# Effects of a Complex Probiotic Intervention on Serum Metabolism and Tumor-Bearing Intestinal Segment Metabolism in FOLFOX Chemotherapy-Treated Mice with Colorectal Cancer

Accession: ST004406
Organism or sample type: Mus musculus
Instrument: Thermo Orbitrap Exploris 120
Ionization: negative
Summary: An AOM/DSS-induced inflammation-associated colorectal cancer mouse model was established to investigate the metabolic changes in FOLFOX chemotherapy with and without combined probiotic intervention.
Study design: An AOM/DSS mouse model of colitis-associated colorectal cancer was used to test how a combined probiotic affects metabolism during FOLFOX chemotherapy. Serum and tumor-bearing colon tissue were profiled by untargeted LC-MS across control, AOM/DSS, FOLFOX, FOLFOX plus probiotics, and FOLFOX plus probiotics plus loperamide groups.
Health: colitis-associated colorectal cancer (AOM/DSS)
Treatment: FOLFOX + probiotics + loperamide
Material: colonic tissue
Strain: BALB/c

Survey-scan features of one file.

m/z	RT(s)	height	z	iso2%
966.958	201	1.4e5	-	-
191.019	201	1.4e6	-	-
171.077	201	9.3e5	-	-
75.008	201	8.8e5	-	-
155.020	201	7.6e5	-	-
446.061	201	7.5e5	-	-
165.040	201	6.5e5	-	-
292.066	201	6.2e5	-	-
331.042	201	6.1e5	-	-
158.043	201	5.3e5	-	-
310.077	201	4.4e5	-	-
528.064	201	4.3e5	-	-
142.998	201	3.5e5	-	-
675.477	201	3.3e5	-	-
251.096	201	3.1e5	-	-
634.477	201	2.9e5	-	-
71.014	201	2.9e5	-	-
304.038	201	2.8e5	-	-
386.040	201	2.8e5	-	-
587.473	201	2.7e5	-	-
580.505	201	2.6e5	-	-
628.473	201	2.6e5	-	-
468.043	201	2.6e5	-	-
950.925	201	2.4e5	-	-
657.494	201	2.4e5	-	-
233.029	201	2.4e5	-	-
728.459	201	2.3e5	-	-
645.468	201	2.3e5	-	-
774.939	201	2.2e5	-	-
610.067	201	2.1e5	-	-
504.015	201	2.0e5	-	-
230.065	201	2.0e5	-	-
717.472	201	1.9e5	2	-
222.035	201	1.8e5	-	-
815.939	201	1.8e5	-	-
550.046	201	1.7e5	-	-
763.959	201	1.6e5	-	-
137.024	201	1.6e5	-	-
202.032	201	1.4e5	-	-
680.955	202	1.2e6	-	-
191.066	202	5.1e5	-	-
606.968	202	4.9e5	-	-
647.970	202	3.3e5	2	-
802.951	202	2.9e5	-	-
868.922	202	2.8e5	-	-
692.936	202	2.6e5	-	-
739.999	202	2.5e5	-	-
733.938	202	2.3e5	-	-
551.484	202	2.2e5	-	-
681.456	202	2.0e5	-	-
669.475	202	2.0e5	-	-
563.464	202	1.4e5	-	-
131.034	203	5.6e5	-	-
786.920	203	3.9e5	1	-
651.934	203	3.8e5	-	-
618.949	203	3.4e5	-	-
630.929	203	2.5e5	-	-
483.964	203	2.3e5	-	-
745.917	203	2.1e5	-	-
599.453	203	2.0e5	-	-
475.948	203	1.6e5	-	-
614.984	203	1.1e6	-	-
557.951	203	5.0e5	1	-
434.947	203	4.8e5	-	-
638.945	203	4.8e5	-	-
639.953	203	4.7e5	1	-
204.970	203	3.8e5	-	-
142.995	203	3.6e5	-	-
352.944	203	2.9e5	-	-
548.927	203	1.9e5	-	-
640.455	203	1.8e5	2	-
662.907	203	1.7e5	-	-
572.090	203	1.7e5	-	-
487.929	203	1.6e5	-	-
474.939	203	1.5e5	-	-
611.434	203	1.4e5	-	-
213.048	203	1.4e5	-	-
220.118	204	1.3e6	-	-
131.046	204	1.0e6	-	-
85.029	204	7.6e5	-	-
286.972	204	6.1e5	-	-
622.914	204	4.5e5	-	-
146.082	204	4.3e5	-	-
347.032	204	2.9e5	-	-
528.930	204	2.7e5	-	-
429.036	204	2.6e5	-	-
658.972	204	2.2e5	-	-
302.121	204	2.1e5	-	-
654.093	204	2.0e5	-	-
634.894	204	1.6e5	-	-
270.941	204	1.4e5	-	-
524.965	205	4.0e5	-	-
546.472	205	2.1e5	-	-
728.877	205	2.0e5	-	-
329.987	205	2.0e5	-	-
810.882	205	1.6e5	-	-
516.950	205	8.8e5	-	-
704.916	205	4.8e5	1	-
504.969	205	4.3e5	-	-
610.933	205	4.3e5	-	-
536.946	205	3.7e5	-	-
577.946	205	3.6e5	-	-
589.928	205	2.8e5	-	-
540.911	205	2.1e5	-	-
681.958	205	2.1e5	-	-
671.931	205	1.8e5	-	-
100.985	205	1.7e5	-	-
259.129	205	1.6e5	-	-
744.909	205	1.4e5	-	-
532.981	206	1.5e6	-	-
450.978	206	1.5e6	1	-
598.952	206	1.2e6	-	-
368.975	206	1.1e6	-	-
121.029	206	1.0e6	-	-
545.970	206	6.9e5	-	-
227.066	206	5.2e5	-	-
569.931	206	3.8e5	-	-
720.949	206	3.5e5	-	-
663.914	206	2.5e5	-	-
581.912	206	2.4e5	-	-
556.942	206	2.3e5	-	-
826.911	206	1.6e5	-	-
565.938	206	1.4e5	-	-
239.076	207	6.0e5	-	-
249.996	207	2.2e5	-	-
241.093	207	1.9e5	-	-
202.083	207	1.9e5	-	-
242.051	207	1.7e5	-	-
156.027	207	1.4e6	-	-
101.980	207	4.4e5	-	-
238.030	207	1.9e5	-	-
218.077	207	1.7e5	-	-
566.468	207	1.6e5	-	-
114.017	207	1.5e5	-	-
505.470	207	1.4e5	-	-
573.954	207	1.4e5	-	-
341.107	208	2.3e5	-	-
194.905	208	2.0e5	-	-
404.103	208	1.9e5	-	-
232.093	208	1.8e5	-	-
606.939	208	1.8e5	2	-
696.929	208	1.5e5	-	-
145.013	209	1.1e6	-	-
161.056	209	8.7e5	-	-
672.969	209	3.2e5	-	-
426.960	209	3.2e5	-	-
246.033	209	2.3e5	-	-
630.958	209	2.3e5	-	-
614.928	209	1.6e5	-	-
429.991	209	1.5e5	-	-
389.999	209	2.2e5	-	-
472.002	209	1.9e5	-	-
105.037	210	9.4e5	-	-
248.998	210	3.4e5	-	-
164.038	210	3.0e5	-	-
331.001	210	2.2e5	-	-
166.996	210	2.1e5	-	-
116.928	210	2.0e5	-	-
413.004	210	2.0e5	-	-
259.104	210	1.9e5	-	-
204.033	211	1.1e6	-	-
344.957	211	3.4e5	-	-
548.955	211	2.4e5	-	-
466.952	211	2.3e5	-	-
126.055	211	2.2e5	-	-
82.066	211	1.9e5	-	-
495.964	211	1.6e5	-	-
447.033	211	1.5e5	-	-
384.949	211	1.5e5	-	-
301.043	211	2.7e5	-	-
472.104	211	1.6e5	-	-
495.054	212	6.8e5	-	-
555.075	212	5.2e5	1	-
579.036	212	4.2e5	-	-
390.100	212	3.9e5	-	-
661.039	212	3.5e5	-	-
371.041	212	3.4e5	-	-
577.057	212	3.2e5	-	-
497.034	212	3.2e5	-	-
261.054	212	3.1e5	-	-
637.078	212	2.1e5	-	-
519.015	212	1.7e5	-	-
511.028	212	1.4e5	-	-
309.067	213	1.6e6	1	-
127.051	213	1.5e6	1	-
477.117	213	1.5e6	1	-
473.072	213	1.1e6	1	-
413.051	213	1.0e6	1	-
559.120	213	9.8e5	1	-
331.049	213	9.6e5	1	-
563.165	213	7.9e5	-	-
499.099	213	6.1e5	-	-
202.082	213	6.1e5	-	-
417.096	213	5.9e5	-	-
645.168	213	5.2e5	-	-
291.130	213	4.0e5	-	-
641.123	213	3.6e5	-	-
286.101	213	3.4e5	-	-
319.077	213	3.2e5	-	-
289.038	213	3.2e5	-	-
